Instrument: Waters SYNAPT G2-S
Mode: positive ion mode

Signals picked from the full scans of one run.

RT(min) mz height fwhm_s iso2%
1.22 478.963 2.2e3 4 -
1.22 873.721 2.0e3 13 -
1.22 813.628 1.9e3 10 -
1.22 818.665 1.9e3 11 -
1.22 259.020 1.8e3 19 -
1.22 276.992 1.3e3 10 -
1.22 585.286 1.3e3 7 -
1.22 796.733 1.3e3 38 -
1.22 539.162 1.2e3 32 -
1.22 699.405 1.1e3 11 -
1.24 462.969 4.4e3 7 -
1.24 870.698 1.7e3 15 -
1.24 839.645 1.5e3 7 -
1.24 804.650 1.4e3 7 -
1.24 787.616 1.4e3 11 -
1.24 629.311 1.1e3 8 -
1.25 333.060 6.6e3 22 -
1.25 258.075 2.5e3 8 -
1.25 827.646 2.2e3 21 -
1.25 282.049 1.8e3 10 -
1.25 405.150 1.7e3 14 -
1.25 872.713 1.7e3 17 -
1.25 856.681 1.7e3 14 -
1.25 294.149 1.6e3 11 -
1.25 929.715 1.6e3 35 -
1.25 221.033 1.5e3 9 -
1.25 274.069 1.2e3 4 -
1.27 320.096 6.5e3 17 -
1.27 202.108 5.7e3 11 -
1.27 457.270 5.0e3 15 -
1.27 160.062 4.8e3 10 -
1.27 429.238 4.6e3 15 -
1.27 816.648 2.7e3 15 -
1.27 425.119 2.3e3 15 -
1.27 346.257 2.1e3 24 -
1.27 548.020 1.9e3 5 -
1.27 705.129 1.9e3 17 -
1.27 317.086 1.7e3 16 -
1.27 853.165 1.7e3 14 -
1.27 633.433 1.3e3 8 -
1.27 363.371 1.2e3 20 -
1.29 126.066 6.3e3 6 -
1.29 229.982 3.5e3 7 -
1.29 247.954 2.2e3 7 -
1.29 779.146 2.2e3 14 64
1.29 321.084 2.1e3 12 -
1.29 400.267 1.7e3 15 -
1.29 297.059 1.7e3 7 -
1.29 339.094 1.6e3 15 -
1.29 503.105 1.4e3 65 -
1.29 445.290 1.4e3 9 -
1.29 643.093 1.4e3 4 -
1.29 567.326 1.3e3 18 -
1.29 189.073 1.3e3 11 -
1.29 571.597 1.2e3 8 -
1.29 258.109 1.0e3 5 -
1.31 360.273 9.4e3 13 -
1.31 240.101 4.4e3 10 -
1.31 229.097 3.4e3 8 -
1.31 336.143 3.2e3 13 -
1.31 327.997 2.1e3 9 -
1.31 414.961 2.0e3 6 -
1.31 724.219 1.6e3 7 -
1.31 162.103 1.6e3 4 -
1.31 836.762 1.5e3 36 -
1.31 398.987 1.3e3 6 -
1.31 324.252 1.3e3 13 -
1.32 149.046 2.6e3 6 -
1.32 738.233 2.0e3 37 -
1.32 848.764 1.5e3 34 -
1.32 521.454 1.4e3 23 -
1.32 538.488 1.2e3 21 -
1.34 298.114 7.4e3 7 -
1.34 229.191 7.4e3 8 -
1.34 161.107 5.4e3 9 -
1.34 243.944 3.3e3 10 -
1.34 151.123 3.2e3 13 -
1.34 297.120 2.9e3 17 -
1.34 154.097 2.5e3 6 -
1.34 148.112 2.3e3 9 -
1.34 179.118 2.2e3 6 -
1.34 201.160 2.0e3 8 -
1.34 335.158 1.8e3 6 -
1.34 336.690 1.7e3 5 -
1.34 616.452 1.5e3 10 -
1.34 186.076 1.4e3 14 -
1.34 262.757 1.3e3 7 -
1.34 400.377 1.0e3 12 -
1.36 112.896 6.0e3 11 -
1.36 299.100 2.7e3 16 -
1.36 170.045 2.6e3 7 -
1.36 134.097 2.5e3 7 -
1.36 114.893 2.5e3 13 -
1.36 273.954 2.5e3 12 -
1.36 153.055 2.4e3 11 -
1.36 298.163 2.4e3 12 -
1.36 206.117 2.2e3 19 -
1.36 261.144 2.1e3 6 -
1.36 964.711 1.7e3 12 -
1.36 300.288 1.5e3 13 -
1.36 892.536 1.5e3 7 -
1.36 195.065 1.5e3 11 -
1.36 834.750 1.5e3 25 -
1.36 269.302 1.5e3 94 -
1.36 808.241 1.3e3 6 -
1.36 876.796 1.3e3 11 -
1.36 346.345 1.2e3 10 -
1.36 539.160 1.2e3 10 -
1.36 399.356 1.1e3 9 -
1.36 1124.816 1.1e3 8 -
1.39 867.239 7.7e3 9 20
1.39 1117.329 6.9e3 14 22
1.39 271.092 5.9e3 8 -
1.39 170.063 4.5e3 11 -
1.39 130.063 4.0e3 7 -
1.39 219.112 3.8e3 22 -
1.39 269.149 3.1e3 9 -
1.39 194.117 2.9e3 17 -
1.39 145.028 2.7e3 17 -
1.39 268.263 2.2e3 21 -
1.39 204.102 2.0e3 20 -
1.39 257.959 1.9e3 10 -
1.39 822.230 1.9e3 10 -
1.39 191.081 1.8e3 14 -
1.39 327.199 1.8e3 38 -
1.39 371.325 1.8e3 35 -
1.39 186.054 1.7e3 16 -
1.39 164.128 1.7e3 44 -
1.39 272.257 1.7e3 18 -
1.39 678.471 1.7e3 14 -
1.39 960.719 1.6e3 10 -
1.39 197.078 1.6e3 9 -
1.39 552.502 1.6e3 45 -
1.39 760.456 1.5e3 9 -
1.39 363.992 1.5e3 7 -
1.39 848.510 1.5e3 15 -
1.39 547.116 1.4e3 8 -
1.39 187.086 1.4e3 11 -
1.39 1036.762 1.3e3 9 -
1.39 306.216 1.3e3 5 -
1.39 333.034 1.3e3 10 -
1.39 993.737 1.3e3 7 -
1.39 936.563 1.3e3 11 -
1.40 155.081 9.2e3 10 -
1.40 300.179 6.9e3 56 -
1.40 148.062 5.9e3 10 -
1.40 240.123 5.8e3 7 -
1.40 865.259 5.7e3 9 -
1.40 137.071 5.3e3 10 -
1.40 367.293 4.2e3 10 -
1.40 922.414 3.5e3 19 -
1.40 326.195 3.2e3 22 -
1.40 307.105 3.1e3 21 -
1.40 862.231 2.3e3 10 -
1.40 204.915 2.0e3 5 -
1.40 318.208 1.9e3 7 -
1.40 401.118 1.9e3 23 -
1.40 291.130 1.6e3 7 -
1.40 904.688 1.5e3 12 -
1.40 237.075 1.5e3 16 -
1.40 352.210 1.5e3 9 -
1.40 210.112 1.4e3 11 -
1.40 804.485 1.4e3 7 -
1.40 151.086 1.4e3 8 -
1.40 276.849 1.4e3 4 -
1.40 980.588 1.3e3 8 -
1.40 203.109 1.3e3 12 -
1.40 860.664 1.3e3 8 -
1.40 359.369 1.3e3 12 -
1.40 369.382 1.2e3 12 -
1.40 446.293 9.7e2 7 -
1.42 816.243 4.4e3 13 -
1.42 402.282 3.8e3 18 -
1.42 366.870 3.3e3 4 -
1.42 182.048 3.2e3 13 -
1.42 115.039 2.9e3 11 -
1.42 372.238 2.5e3 57 -
1.42 188.070 1.9e3 10 -
1.42 149.060 1.9e3 20 -
1.42 409.134 1.9e3 9 -
1.42 722.498 1.9e3 59 -
1.42 168.102 1.8e3 25 -
1.42 395.325 1.7e3 7 -
1.42 850.777 1.5e3 16 -
1.42 125.071 1.5e3 7 -
1.42 1080.793 1.5e3 13 -
1.42 441.320 1.5e3 18 -
1.42 290.195 1.3e3 9 -
1.42 579.531 1.2e3 12 -
1.42 137.079 1.1e3 6 -
1.42 371.225 1.0e3 7 -
1.44 160.133 3.7e3 14 -
1.44 788.611 1.6e3 20 -
1.44 306.242 1.5e3 14 -
1.44 332.305 1.5e3 63 -
1.44 313.175 1.5e3 8 -
1.44 192.102 1.4e3 16 -
1.44 208.097 1.1e3 7 -
1.44 197.128 1.1e3 9 -
1.47 169.060 3.7e3 19 -
